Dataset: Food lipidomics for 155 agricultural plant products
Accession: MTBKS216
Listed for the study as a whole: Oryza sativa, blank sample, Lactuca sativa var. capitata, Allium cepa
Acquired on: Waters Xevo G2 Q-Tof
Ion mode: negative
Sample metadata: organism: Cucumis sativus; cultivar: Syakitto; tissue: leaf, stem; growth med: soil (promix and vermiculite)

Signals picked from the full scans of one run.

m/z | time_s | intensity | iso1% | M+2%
695.4658 | 717 | 5.3e2 | - | -
144.8779 | 717 | 4.0e2 | - | -
694.4475 | 717 | 2.3e2 | - | -
951.5062 | 717 | 2.4e2 | - | -
148.0495 | 718 | 2.3e2 | - | -
201.9501 | 718 | 4.3e2 | - | -
146.9664 | 718 | 4.2e2 | - | -
106.0410 | 718 | 2.5e2 | - | -
673.4757 | 718 | 2.4e2 | - | -
697.4921 | 719 | 2.3e2 | - | -
199.8087 | 719 | 2.2e2 | - | -
107.0269 | 719 | 3.5e2 | - | -
195.8144 | 719 | 3.8e2 | - | -
938.5318 | 719 | 2.5e2 | - | -
320.7150 | 719 | 4.0e2 | - | -
756.4546 | 720 | 2.2e2 | - | -
142.8827 | 720 | 3.8e2 | - | -
734.4563 | 720 | 2.3e2 | - | -
139.0510 | 720 | 1.9e2 | - | -
322.7168 | 720 | 4.4e2 | - | -
195.8093 | 720 | 2.5e2 | - | -
142.8863 | 721 | 3.8e2 | - | -
937.5462 | 721 | 3.5e2 | - | -
755.4255 | 721 | 2.4e2 | - | -
691.4392 | 721 | 6.5e2 | 42 | -
322.7195 | 721 | 2.8e2 | - | -
106.0431 | 722 | 2.8e2 | - | -
696.4678 | 722 | 3.4e2 | - | -
671.4575 | 722 | 6.1e2 | - | -
756.4388 | 722 | 3.6e2 | - | -
144.8815 | 722 | 3.3e2 | - | -
243.9027 | 722 | 2.1e2 | - | -
107.0249 | 722 | 2.1e2 | - | -
231.9318 | 722 | 2.4e2 | - | -
124.0550 | 722 | 2.1e2 | - | -
137.0099 | 723 | 2.2e2 | - | -
322.7128 | 723 | 4.2e2 | - | -
344.1895 | 723 | 2.1e2 | - | -
127.0459 | 723 | 1.9e2 | - | -
691.4339 | 724 | 6.7e2 | - | -
195.8131 | 724 | 6.1e2 | - | -
142.8819 | 724 | 3.3e2 | - | -
159.9742 | 724 | 2.4e2 | - | -
670.4680 | 724 | 4.0e2 | - | -
733.4429 | 724 | 3.9e2 | - | -
134.0365 | 724 | 3.4e2 | - | -
692.4314 | 724 | 2.5e2 | - | -
324.7098 | 724 | 2.4e2 | - | -
136.0520 | 725 | 2.3e2 | - | -
219.8443 | 725 | 2.8e2 | - | -
694.4490 | 725 | 2.6e2 | - | -
299.2013 | 726 | 3.8e2 | - | -
756.4487 | 726 | 4.0e2 | - | -
754.4273 | 726 | 2.8e2 | - | -
144.8785 | 727 | 5.5e2 | - | -
320.7208 | 727 | 3.9e2 | - | -
195.8156 | 727 | 3.5e2 | - | -
692.4433 | 727 | 2.3e2 | - | -
123.0566 | 728 | 2.0e2 | - | -
693.4451 | 728 | 6.0e2 | - | -
694.4577 | 728 | 3.9e2 | - | -
148.0535 | 728 | 2.6e2 | - | -
951.5265 | 729 | 2.4e2 | - | -
737.4306 | 729 | 2.3e2 | - | -
142.8846 | 729 | 2.4e2 | - | -
187.9395 | 729 | 2.2e2 | - | -
101.9351 | 729 | 2.0e2 | - | -
299.2033 | 729 | 6.0e2 | - | -
778.4278 | 729 | 1.9e2 | - | -
322.7059 | 730 | 4.7e2 | - | -
485.2844 | 730 | 2.4e2 | - | -
672.4584 | 730 | 3.5e2 | - | -
324.7118 | 730 | 2.6e2 | - | -
243.8990 | 730 | 3.3e2 | - | -
197.8106 | 731 | 5.2e2 | - | -
107.0252 | 731 | 3.5e2 | - | -
695.4698 | 731 | 5.6e2 | - | -
694.4486 | 731 | 5.2e2 | - | -
670.4554 | 731 | 5.1e2 | - | -
221.8451 | 732 | 2.8e2 | - | -
134.0345 | 732 | 2.1e2 | - | -
692.4382 | 733 | 2.7e2 | - | -
693.4559 | 733 | 6.9e2 | - | -
937.5420 | 733 | 5.6e2 | - | -
691.4347 | 733 | 5.4e2 | - | -
734.4529 | 733 | 3.4e2 | - | -
101.9321 | 733 | 2.0e2 | - | -
187.9408 | 734 | 3.4e2 | - | -
754.4250 | 734 | 3.1e2 | - | -
432.6316 | 734 | 2.4e2 | - | -
428.6300 | 734 | 2.3e2 | - | -
159.9775 | 734 | 2.2e2 | - | -
199.8016 | 734 | 2.6e2 | - | -
756.4395 | 734 | 2.6e2 | - | -
757.4490 | 734 | 2.3e2 | - | -
691.4279 | 734 | 4.8e2 | - | -
144.8824 | 734 | 4.7e2 | - | -
121.0358 | 734 | 2.2e2 | - | -
123.0574 | 734 | 3.0e2 | - | -
694.4531 | 734 | 2.3e2 | - | -
672.4721 | 735 | 3.6e2 | - | -
695.4574 | 735 | 7.7e2 | - | -
692.4480 | 735 | 2.3e2 | - | -
125.0353 | 736 | 2.3e2 | - | -
197.8110 | 736 | 5.1e2 | - | -
320.7169 | 736 | 3.0e2 | - | -
324.7183 | 736 | 2.5e2 | - | -
758.4586 | 736 | 3.9e2 | - | -
732.4462 | 736 | 2.7e2 | - | -
162.8923 | 736 | 2.2e2 | - | -
695.4686 | 737 | 4.1e2 | - | -
148.0499 | 737 | 4.0e2 | - | -
142.8840 | 737 | 3.2e2 | - | -
734.4657 | 737 | 2.0e2 | - | -
691.4369 | 737 | 7.9e2 | 47 | -
733.4510 | 737 | 2.0e2 | - | -
670.4636 | 737 | 5.5e2 | - | -
756.4418 | 737 | 2.1e2 | - | -
106.0405 | 738 | 3.0e2 | - | -
695.4575 | 738 | 3.9e2 | - | -
137.0131 | 738 | 2.2e2 | - | -
322.7161 | 738 | 3.8e2 | - | -
732.4565 | 738 | 3.0e2 | - | -
320.7208 | 739 | 2.7e2 | - | -
127.0507 | 739 | 2.3e2 | - | -
693.4555 | 739 | 6.2e2 | - | -
754.4289 | 739 | 3.2e2 | - | -
696.4677 | 739 | 3.0e2 | - | -
670.4539 | 739 | 7.1e2 | - | -
261.8973 | 740 | 2.1e2 | - | -
107.0270 | 741 | 2.2e2 | - | -
756.4180 | 741 | 2.0e2 | - | -
754.4484 | 741 | 3.7e2 | - | -
142.8857 | 741 | 3.3e2 | - | -
734.4625 | 741 | 2.0e2 | - | -
195.8122 | 742 | 4.5e2 | - | -
320.7110 | 742 | 2.1e2 | - | -
146.9661 | 742 | 5.5e2 | - | -
123.0550 | 742 | 3.6e2 | - | -
219.8482 | 742 | 2.8e2 | - | -
671.4700 | 742 | 7.7e2 | 54 | -
756.4499 | 742 | 2.3e2 | - | -
697.4869 | 743 | 2.4e2 | - | -
134.0365 | 743 | 2.4e2 | - | -
187.9397 | 743 | 2.1e2 | - | -
672.4770 | 743 | 4.0e2 | - | -
755.4328 | 744 | 2.2e2 | - | -
139.0051 | 744 | 2.1e2 | - | -
694.4315 | 744 | 2.7e2 | - | -
121.0364 | 744 | 2.5e2 | - | -
732.4422 | 744 | 2.1e2 | - | -
219.8484 | 744 | 2.0e2 | - | -
322.7187 | 745 | 4.5e2 | - | -
123.0543 | 745 | 3.7e2 | - | -
695.4434 | 745 | 4.4e2 | - | -
195.8106 | 746 | 5.3e2 | - | -
692.4484 | 746 | 2.8e2 | - | -
696.4688 | 746 | 2.0e2 | - | -
670.4650 | 746 | 4.3e2 | - | -
695.4909 | 746 | 3.6e2 | - | -
142.8834 | 746 | 3.2e2 | - | -
100.9345 | 747 | 7.5e2 | - | -
199.8067 | 747 | 2.9e2 | - | -
937.5326 | 747 | 2.2e2 | - | -
299.2041 | 747 | 4.5e2 | - | -
694.4462 | 747 | 3.6e2 | - | -
732.4528 | 748 | 3.1e2 | - | -
139.0109 | 748 | 2.0e2 | - | -
734.4583 | 748 | 3.1e2 | - | -
113.0000 | 748 | 2.3e2 | - | -
324.7124 | 748 | 2.2e2 | - | -
146.9655 | 748 | 6.8e2 | - | -
199.8036 | 748 | 2.2e2 | - | -
130.0400 | 748 | 2.0e2 | - | -
123.0534 | 749 | 2.4e2 | - | -
732.4336 | 749 | 2.1e2 | - | -
320.7140 | 749 | 4.5e2 | - | -
673.4705 | 749 | 2.1e2 | - | -
670.4481 | 749 | 5.3e2 | - | -
197.8085 | 749 | 3.8e2 | - | -
322.7119 | 749 | 3.6e2 | - | -
187.9444 | 749 | 3.1e2 | - | -
110.0352 | 750 | 3.1e2 | - | -
142.8832 | 750 | 2.9e2 | - | -
121.0432 | 750 | 1.9e2 | - | -
754.4390 | 750 | 4.3e2 | - | -
694.4535 | 750 | 3.0e2 | - | -
219.8424 | 750 | 2.0e2 | - | -
756.4470 | 751 | 3.7e2 | - | -
938.5366 | 751 | 2.3e2 | - | -
136.0449 | 751 | 2.1e2 | - | -
697.4781 | 752 | 2.4e2 | - | -
670.4626 | 752 | 4.1e2 | - | -
756.4280 | 752 | 2.1e2 | - | -
758.4665 | 753 | 2.8e2 | - | -
672.4768 | 753 | 2.4e2 | - | -
119.9484 | 753 | 2.2e2 | - | -
299.2037 | 753 | 6.1e2 | - | -
322.7153 | 753 | 5.1e2 | - | -
692.4389 | 753 | 3.0e2 | - | -
756.4462 | 754 | 2.0e2 | - | -
137.0095 | 754 | 3.1e2 | - | -
693.4523 | 755 | 7.7e2 | - | -
320.7204 | 755 | 4.9e2 | - | -
182.8392 | 755 | 3.0e2 | - | -
199.8085 | 755 | 2.6e2 | - | -
696.4725 | 755 | 1.9e2 | - | -
142.8810 | 755 | 4.8e2 | - | -
322.7224 | 755 | 3.4e2 | - | -
144.8780 | 756 | 4.1e2 | - | -
127.0510 | 756 | 1.9e2 | - | -
324.7125 | 756 | 2.6e2 | - | -
755.4290 | 756 | 2.1e2 | - | -
159.9751 | 757 | 2.2e2 | - | -
219.8413 | 757 | 2.3e2 | - | -
146.9663 | 757 | 4.8e2 | - | -
732.4218 | 757 | 3.2e2 | - | -
136.0529 | 757 | 2.0e2 | - | -
299.2039 | 758 | 3.8e2 | - | -
142.8870 | 758 | 2.4e2 | - | -
692.4458 | 759 | 4.1e2 | - | -
195.8084 | 759 | 3.6e2 | - | -
324.7131 | 759 | 2.6e2 | - | -
692.4320 | 759 | 4.4e2 | - | -
157.9288 | 760 | 2.3e2 | - | -
299.2015 | 760 | 3.2e2 | - | -
754.4234 | 760 | 2.5e2 | - | -
322.7158 | 760 | 4.6e2 | - | -
734.4570 | 760 | 2.4e2 | - | -
150.0690 | 760 | 2.0e2 | - | -
219.8467 | 761 | 2.4e2 | - | -
756.4431 | 761 | 2.7e2 | - | -
767.4221 | 761 | 1.9e2 | - | -
243.9005 | 761 | 3.5e2 | - | -
199.7994 | 761 | 2.8e2 | - | -
144.9226 | 761 | 2.6e2 | - | -
106.0407 | 761 | 2.6e2 | - | -
789.3938 | 762 | 2.0e2 | - | -
697.4801 | 762 | 2.7e2 | - | -
146.9656 | 762 | 5.3e2 | - | -
158.9739 | 762 | 4.8e2 | - | -
692.4405 | 763 | 4.3e2 | - | -
322.7099 | 763 | 3.2e2 | - | -
732.4430 | 763 | 2.7e2 | - | -
148.0508 | 763 | 2.6e2 | - | -
324.7112 | 763 | 2.2e2 | - | -
197.8108 | 763 | 2.0e2 | - | -
123.0544 | 763 | 2.7e2 | - | -
432.6262 | 763 | 2.2e2 | - | -
144.8828 | 764 | 4.2e2 | - | -
322.7166 | 764 | 4.5e2 | - | -
107.0239 | 764 | 2.3e2 | - | -
124.0542 | 764 | 2.0e2 | - | -
219.8426 | 765 | 2.5e2 | - | -
195.8140 | 765 | 2.0e2 | - | -
121.0420 | 765 | 2.3e2 | - | -
134.0354 | 765 | 2.1e2 | - | -
106.0424 | 765 | 2.1e2 | - | -
158.9744 | 766 | 6.6e2 | - | -
672.4719 | 766 | 6.1e2 | - | -
322.7222 | 766 | 4.1e2 | - | -
243.9010 | 766 | 3.6e2 | - | -
187.9407 | 766 | 2.4e2 | - | -
169.8768 | 766 | 2.3e2 | - | -
699.4905 | 766 | 2.2e2 | - | -
261.8925 | 766 | 3.0e2 | - | -
219.8476 | 767 | 4.2e2 | - | -
162.8384 | 767 | 3.0e2 | - | -
324.7169 | 767 | 2.7e2 | - | -
696.4778 | 767 | 2.6e2 | - | -
195.8079 | 767 | 1.9e2 | - | -
123.0569 | 768 | 3.5e2 | - | -
182.8399 | 768 | 2.3e2 | - | -
142.8821 | 768 | 3.6e2 | - | -
255.8232 | 768 | 3.3e2 | - | -
124.0540 | 768 | 3.8e2 | - | -
157.9308 | 768 | 2.0e2 | - | -
320.7197 | 769 | 4.8e2 | - | -
697.4776 | 769 | 4.4e2 | - | -
146.8762 | 769 | 2.2e2 | - | -
430.6317 | 769 | 2.0e2 | - | -
136.0504 | 769 | 2.0e2 | - | -
146.9666 | 769 | 4.1e2 | - | -
322.7104 | 769 | 3.6e2 | - | -
243.9041 | 769 | 3.8e2 | - | -
146.9638 | 770 | 3.4e2 | - | -
767.4131 | 770 | 2.2e2 | - | -
187.9406 | 770 | 1.9e2 | - | -
322.7160 | 770 | 3.4e2 | - | -
159.9759 | 771 | 2.2e2 | - | -
144.8781 | 771 | 3.8e2 | - | -
216.8794 | 771 | 2.5e2 | - | -
137.0064 | 771 | 2.6e2 | - | -
694.4539 | 772 | 7.3e2 | 71 | -
696.4770 | 772 | 3.6e2 | - | -
243.8989 | 772 | 3.1e2 | - | -
142.8823 | 773 | 3.4e2 | - | -
263.8861 | 773 | 2.4e2 | - | -
219.8479 | 774 | 4.0e2 | - | -
221.8416 | 774 | 3.6e2 | - | -
216.8807 | 774 | 2.6e2 | - | -
692.4317 | 774 | 4.8e2 | - | -
672.4576 | 775 | 4.8e2 | - | -
158.9776 | 775 | 4.1e2 | - | -
123.0563 | 775 | 2.8e2 | - | -
695.4711 | 775 | 4.3e2 | - | -
148.0493 | 776 | 4.5e2 | - | -
162.8358 | 776 | 2.6e2 | - | -
101.9352 | 776 | 2.0e2 | - | -
695.4576 | 776 | 5.6e2 | - | -
324.7136 | 776 | 3.7e2 | - | -
134.0359 | 776 | 2.8e2 | - | -
697.4788 | 776 | 2.8e2 | - | -
691.4425 | 777 | 7.7e2 | - | -
124.0507 | 777 | 2.2e2 | - | -
146.9659 | 777 | 4.6e2 | - | -
691.4336 | 777 | 5.9e2 | - | -
160.8432 | 777 | 3.5e2 | - | -
221.8439 | 777 | 2.8e2 | - | -
110.0369 | 778 | 2.0e2 | - | -
127.0490 | 778 | 6.6e2 | - | -
109.0437 | 778 | 3.2e2 | - | -
158.9739 | 778 | 2.5e2 | - | -
189.8647 | 778 | 2.4e2 | - | -
697.4658 | 779 | 3.2e2 | - | -
819.5209 | 779 | 2.6e2 | - | -
148.0493 | 780 | 2.3e2 | - | -
121.0412 | 780 | 2.2e2 | - | -
322.7110 | 780 | 4.3e2 | - | -
219.8458 | 780 | 4.0e2 | - | -
106.0427 | 780 | 3.8e2 | - | -
160.8396 | 780 | 2.2e2 | - | -
174.9568 | 781 | 7.5e2 | - | -
324.7157 | 781 | 2.3e2 | - | -
221.8421 | 781 | 2.9e2 | - | -
144.8773 | 781 | 2.7e2 | - | -
304.9200 | 781 | 2.1e2 | - | -
694.4654 | 781 | 4.2e2 | - | -
146.9638 | 782 | 4.5e2 | - | -
137.0101 | 782 | 3.7e2 | - | -
261.8858 | 782 | 1.9e2 | - | -
672.4672 | 782 | 3.2e2 | - | -
121.0434 | 782 | 2.8e2 | - | -
670.4570 | 783 | 4.0e2 | - | -
189.8555 | 783 | 2.8e2 | - | -
142.8824 | 783 | 2.1e2 | - | -
221.8451 | 783 | 4.3e2 | - | -
134.8643 | 783 | 3.0e2 | - | -
107.0271 | 783 | 2.2e2 | - | -
693.4471 | 784 | 4.9e2 | - | -
322.7138 | 785 | 3.6e2 | - | -
109.0425 | 785 | 5.9e2 | - | -
130.9674 | 785 | 2.6e2 | - | -
671.4591 | 786 | 3.5e2 | - | -
691.4366 | 786 | 4.2e2 | - | -
119.0281 | 786 | 2.4e2 | - | -
162.8384 | 787 | 5.0e2 | - | -
320.7163 | 787 | 4.3e2 | - | -
669.4569 | 788 | 6.8e2 | - | -
669.4450 | 788 | 5.2e2 | - | -
189.8591 | 789 | 5.0e2 | - | -
671.4685 | 789 | 4.0e2 | - | -
141.8682 | 789 | 2.4e2 | - | -
197.8086 | 789 | 2.3e2 | - | -
137.0101 | 789 | 2.1e2 | - | -
160.8380 | 790 | 4.4e2 | - | -
146.9671 | 790 | 2.8e2 | - | -
125.8728 | 790 | 2.7e2 | - | -
106.0414 | 790 | 2.3e2 | - | -
255.8271 | 790 | 2.5e2 | - | -
320.7214 | 790 | 2.8e2 | - | -
216.8795 | 791 | 2.3e2 | - | -
221.8426 | 791 | 2.9e2 | - | -
182.9185 | 791 | 2.7e2 | - | -
219.8463 | 791 | 7.1e2 | - | -
669.4622 | 791 | 6.4e2 | - | -
243.9039 | 791 | 2.0e2 | - | -
109.0365 | 792 | 5.0e2 | - | -
160.8418 | 792 | 3.8e2 | - | -
255.8219 | 792 | 2.4e2 | - | -
124.0510 | 793 | 2.2e2 | - | -
189.8583 | 793 | 3.3e2 | - | -
322.7141 | 794 | 3.7e2 | - | -
221.8420 | 795 | 3.5e2 | - | -
134.8669 | 795 | 4.1e2 | - | -
141.8667 | 796 | 2.9e2 | - | -
180.9224 | 796 | 5.5e2 | - | -
107.0240 | 796 | 3.0e2 | - | -
137.0115 | 796 | 3.4e2 | - | -
187.8589 | 797 | 6.2e2 | - | -
320.7182 | 797 | 2.8e2 | - | -
142.8818 | 797 | 2.2e2 | - | -
160.8407 | 797 | 4.8e2 | - | -
119.0250 | 797 | 3.9e2 | - | -
182.9226 | 798 | 5.7e2 | - | -
219.8512 | 798 | 4.4e2 | - | -
180.9180 | 798 | 4.0e2 | - | -
195.8136 | 798 | 3.4e2 | - | -
199.8009 | 798 | 2.4e2 | - | -
341.0462 | 798 | 2.1e2 | - | -
